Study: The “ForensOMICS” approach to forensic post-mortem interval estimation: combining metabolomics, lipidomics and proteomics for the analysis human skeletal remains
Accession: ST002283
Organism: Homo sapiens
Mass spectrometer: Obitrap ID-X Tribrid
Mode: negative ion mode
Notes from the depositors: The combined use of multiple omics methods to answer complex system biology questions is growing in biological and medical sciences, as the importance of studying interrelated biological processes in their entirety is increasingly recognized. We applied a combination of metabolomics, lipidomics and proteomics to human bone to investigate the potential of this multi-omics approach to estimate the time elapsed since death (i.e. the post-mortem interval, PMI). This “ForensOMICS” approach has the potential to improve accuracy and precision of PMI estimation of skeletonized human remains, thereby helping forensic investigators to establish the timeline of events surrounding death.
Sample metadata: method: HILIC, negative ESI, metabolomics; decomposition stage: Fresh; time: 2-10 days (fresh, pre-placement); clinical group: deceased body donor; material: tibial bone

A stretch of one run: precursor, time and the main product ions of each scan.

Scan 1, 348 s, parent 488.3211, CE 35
"80.100","638"
"84.008","999"
"85.887","625"
"103.929","585"
"118.979","715"
"127.888","756"
"180.149","760"
"208.090","744"
"234.123","700"
"294.786","605"
"295.962","653"
"356.722","639"
"390.406","574"

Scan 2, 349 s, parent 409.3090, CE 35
"195.196","63"
"238.736","69"
"248.762","70"
"358.327","63"
"409.309","999"

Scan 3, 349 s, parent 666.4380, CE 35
"100.933","779"
"115.920","444"
"158.974","999"
"226.186","332"
"257.747","305"
"489.330","350"
"537.707","351"

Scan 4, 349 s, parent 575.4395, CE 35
"197.901","86"
"208.819","81"
"338.225","104"
"392.964","113"
"397.419","94"
"470.984","89"
"575.439","999"

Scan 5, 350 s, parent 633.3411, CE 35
"132.832","759"
"161.124","879"
"500.821","815"
"520.601","844"
"573.320","999"

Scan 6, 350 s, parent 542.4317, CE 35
"97.134","759"
"204.174","999"
"206.250","735"
"261.099","795"
"308.384","826"

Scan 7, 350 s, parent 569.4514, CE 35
"105.044","84"
"122.868","73"
"127.006","79"
"391.232","999"
"523.329","475"
"561.491","84"

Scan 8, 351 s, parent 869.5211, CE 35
"106.053","480"
"112.985","999"
"135.140","509"
"184.220","623"
"243.737","928"
"428.155","760"
"673.522","961"
"706.626","662"

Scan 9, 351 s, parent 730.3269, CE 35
"87.057","96"
"100.934","302"
"115.920","179"
"158.976","237"
"353.714","97"
"361.014","96"
"375.239","108"
"462.288","745"
"480.296","104"
"552.339","620"
"594.385","737"
"684.435","999"

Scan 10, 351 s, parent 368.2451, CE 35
"156.941","197"
"171.026","228"
"183.050","275"
"199.045","345"
"224.076","999"
"233.783","202"
"252.000","240"
"252.107","260"
"264.035","248"
"296.097","761"
"324.092","916"

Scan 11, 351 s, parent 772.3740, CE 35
"88.953","94"
"100.933","634"
"113.124","146"
"115.920","175"
"133.153","143"
"137.964","184"
"158.974","621"
"284.035","242"
"288.344","219"
"312.219","177"
"462.283","675"
"577.264","240"
"594.381","999"
"605.904","226"
"683.564","223"
"712.542","228"
"726.476","569"

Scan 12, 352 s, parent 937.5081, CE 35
"98.934","356"
"102.030","399"
"112.985","999"
"127.911","489"
"139.080","577"
"152.096","572"
"235.824","698"
"243.947","606"
"271.267","759"
"280.840","654"
"283.252","672"
"305.952","695"
"359.103","811"
"426.844","771"
"467.502","690"
"499.925","836"
"521.813","756"
"542.705","750"
"718.078","711"
"816.339","730"

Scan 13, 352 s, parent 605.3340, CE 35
"100.933","999"
"115.920","390"
"158.975","898"
"178.991","173"
"243.041","153"
"359.154","161"
"526.444","163"
"576.192","160"

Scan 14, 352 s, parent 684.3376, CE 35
"112.985","999"
"114.916","287"
"253.713","323"
"262.803","306"
"263.764","354"
"421.752","346"
"461.387","319"
"505.321","351"
"506.321","759"
"540.583","316"
"638.416","788"

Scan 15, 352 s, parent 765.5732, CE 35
"168.042","380"
"197.237","211"
"308.300","228"
"548.317","256"
"706.555","999"

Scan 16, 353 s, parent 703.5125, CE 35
"88.989","892"
"167.820","738"
"188.197","808"
"268.739","932"
"286.037","816"
"301.115","854"
"320.721","911"
"383.462","806"
"526.098","999"
"584.781","976"
"607.097","957"

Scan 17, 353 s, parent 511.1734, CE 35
"102.956","550"
"109.993","178"
"137.996","165"
"227.181","178"
"238.930","188"
"295.316","196"
"315.060","227"
"333.072","999"
"465.168","676"

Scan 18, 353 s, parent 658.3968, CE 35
"135.974","171"
"181.230","143"
"240.166","142"
"245.243","145"
"464.288","240"
"468.220","140"
"480.295","401"
"481.296","406"
"482.294","999"
"614.395","788"

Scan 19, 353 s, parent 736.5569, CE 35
"89.008","53"
"115.012","80"
"119.883","89"
"168.042","116"
"185.924","93"
"191.991","96"
"246.184","94"
"638.791","121"
"676.535","999"

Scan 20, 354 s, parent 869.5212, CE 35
"112.985","999"
"116.076","121"
"171.806","202"
"341.398","188"
"452.684","219"
"673.529","375"

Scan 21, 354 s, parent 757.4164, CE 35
"89.978","135"
"100.933","723"
"109.021","173"
"115.920","701"
"130.944","238"
"158.974","999"
"170.981","239"
"245.785","287"
"304.766","279"
"360.884","342"
"466.486","395"
"607.152","358"

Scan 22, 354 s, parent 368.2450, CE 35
"68.901","154"
"101.875","149"
"103.071","180"
"199.044","337"
"224.076","452"
"296.097","591"
"324.092","999"

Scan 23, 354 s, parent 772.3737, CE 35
"100.933","346"
"115.920","208"
"116.141","213"
"116.887","202"
"133.832","197"
"146.860","246"
"158.975","671"
"159.974","224"
"226.045","263"
"346.674","343"
"462.282","353"
"463.287","332"
"595.383","999"
"595.868","298"
"610.617","305"
"612.929","268"
"727.480","656"
"734.460","308"

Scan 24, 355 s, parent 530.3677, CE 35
"84.008","999"
"133.069","906"
"146.960","695"
"253.239","724"

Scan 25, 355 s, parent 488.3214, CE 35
"84.009","999"
"139.020","731"
"160.095","685"
"192.216","693"
"196.083","803"
"356.028","718"
"356.220","654"
"420.670","664"
"461.359","675"
"480.110","621"

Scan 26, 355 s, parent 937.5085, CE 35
"103.132","292"
"112.985","999"
"118.929","255"
"141.037","299"
"184.987","311"
"504.054","431"

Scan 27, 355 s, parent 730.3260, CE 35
"100.934","293"
"140.998","92"
"158.975","281"
"188.034","96"
"263.927","105"
"321.042","98"
"462.288","715"
"552.339","999"
"594.386","645"
"663.239","105"
"682.409","113"
"684.436","943"

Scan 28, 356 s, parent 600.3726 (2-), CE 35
"114.424","70"
"127.810","87"
"129.289","83"
"158.830","115"
"173.403","999"
"173.412","293"
"202.959","117"
"211.356","112"
"216.818","122"
"243.280","107"
"330.597","136"
"347.204","122"
"554.366","262"
"712.003","186"
"979.674","148"

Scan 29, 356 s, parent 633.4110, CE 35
"89.118","999"
"95.977","976"
"130.872","988"
"180.198","854"
"208.970","953"
"343.650","948"
"408.179","950"

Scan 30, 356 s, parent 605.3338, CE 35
"97.943","115"
"100.933","999"
"112.985","185"
"115.920","405"
"158.974","636"
"167.038","105"
"214.920","114"
"237.046","111"
"261.722","125"
"372.760","125"
"479.878","139"
"530.431","111"

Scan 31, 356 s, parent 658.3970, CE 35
"88.119","139"
"108.853","139"
"115.872","145"
"115.877","128"
"206.780","131"
"229.163","140"
"377.238","197"
"409.074","169"
"480.296","452"
"481.297","327"
"482.296","936"
"614.393","999"

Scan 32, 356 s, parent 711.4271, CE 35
"105.058","608"
"112.986","928"
"294.124","647"
"535.308","999"

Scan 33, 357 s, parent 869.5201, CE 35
"112.985","999"
"118.969","383"
"163.018","452"
"197.769","508"
"834.805","674"

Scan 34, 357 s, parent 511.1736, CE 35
"102.956","429"
"183.819","184"
"197.848","166"
"218.960","160"
"228.013","188"
"238.930","179"
"259.916","183"
"262.744","183"
"266.898","209"
"301.691","170"
"306.918","291"
"308.160","191"
"315.061","269"
"333.072","999"
"342.374","174"
"465.168","841"

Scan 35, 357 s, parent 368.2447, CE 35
"144.101","184"
"148.979","177"
"153.872","150"
"181.034","161"
"199.044","295"
"202.799","139"
"224.076","424"
"234.969","143"
"252.000","200"
"265.868","171"
"296.095","369"
"324.091","999"

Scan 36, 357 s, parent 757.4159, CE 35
"87.979","195"
"95.906","214"
"99.862","202"
"100.933","999"
"115.920","400"
"135.956","314"
"158.975","999"
"165.118","297"
"383.359","384"
"472.487","429"
"514.445","390"
"696.708","394"

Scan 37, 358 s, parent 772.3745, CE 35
"100.933","381"
"115.920","271"
"158.974","672"
"170.006","163"
"246.787","162"
"321.949","173"
"462.284","732"
"569.045","191"
"594.381","999"
"614.097","180"
"726.478","567"

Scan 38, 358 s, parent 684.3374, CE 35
"80.113","266"
"95.017","261"
"112.985","999"
"132.863","263"
"137.091","278"
"230.182","279"
"325.757","263"
"505.318","341"
"506.320","849"
"602.788","320"
"638.417","716"

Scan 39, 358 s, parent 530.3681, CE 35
"75.101","808"
"84.009","980"
"117.849","999"
"127.857","958"
"130.087","876"
"174.955","879"
"231.841","943"
"485.269","965"

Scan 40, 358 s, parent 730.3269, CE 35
"90.022","113"
"100.934","356"
"115.921","165"
"158.976","371"
"398.280","97"
"447.276","127"
"462.288","999"
"545.413","106"
"552.338","763"
"577.607","118"
"594.386","615"
"684.436","978"

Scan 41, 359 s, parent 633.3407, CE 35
"236.882","854"
"267.138","905"
"341.672","922"
"402.846","999"

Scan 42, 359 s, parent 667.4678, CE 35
"98.114","501"
"112.985","999"
"213.798","492"
"245.920","457"
"264.165","541"
"598.704","515"

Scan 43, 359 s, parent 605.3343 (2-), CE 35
"111.809","49"
"111.865","44"
"115.104","42"
"115.218","56"
"115.920","176"
"119.478","54"
"137.250","66"
"147.587","51"
"148.142","62"
"152.222","55"
"158.975","459"
"173.407","999"
"181.117","68"
"214.348","78"
"255.991","82"
"289.174","72"
"400.371","80"
"562.469","96"
"715.582","97"

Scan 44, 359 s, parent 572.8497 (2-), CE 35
"109.354","70"
"122.153","97"
"132.329","79"
"141.718","94"
"154.010","91"
"164.926","181"
"173.404","999"
"174.892","102"
"184.238","133"
"193.351","108"
"221.334","97"
"225.543","108"
"256.305","124"
"272.297","128"
"300.899","132"
"349.879","116"
"444.798","110"
"526.336","214"

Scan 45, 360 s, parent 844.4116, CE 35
"100.933","771"
"158.975","980"
"159.913","839"
"203.092","833"
"285.252","769"
"315.868","999"
"493.287","824"
"517.171","851"
"555.671","733"
"648.289","809"
"676.505","973"

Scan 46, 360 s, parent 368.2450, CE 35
"62.940","183"
"108.046","173"
"224.076","430"
"226.018","194"
"296.096","585"
"324.091","999"

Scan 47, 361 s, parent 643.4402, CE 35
"181.087","436"
"225.957","420"
"228.832","445"
"230.224","610"
"329.883","494"
"376.422","453"
"451.379","556"
"465.272","559"
"472.992","535"
"597.364","999"
"605.518","454"

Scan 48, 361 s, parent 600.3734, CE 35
"75.961","871"
"113.010","833"
"159.199","999"
"211.940","744"
"233.026","885"
"234.127","750"
"527.998","934"

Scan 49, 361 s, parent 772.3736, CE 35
"96.955","73"
"100.933","288"
"115.920","284"
"158.974","597"
"293.952","147"
"319.684","135"
"462.284","529"
"482.684","128"
"513.927","146"
"547.503","139"
"594.380","999"
"726.476","668"
"752.186","138"

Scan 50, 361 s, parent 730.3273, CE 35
"100.933","270"
"115.921","198"
"121.960","96"
"158.976","363"
"187.872","111"
"200.785","114"
"219.845","111"
"343.413","95"
"375.240","121"
"462.288","999"
"552.338","779"
"594.385","652"
"684.436","889"

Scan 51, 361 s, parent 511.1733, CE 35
"86.965","152"
"96.974","180"
"102.956","513"
"112.985","190"
"123.842","155"
"153.997","163"
"238.930","459"
"306.917","241"
"333.071","999"
"385.056","188"
"465.168","630"
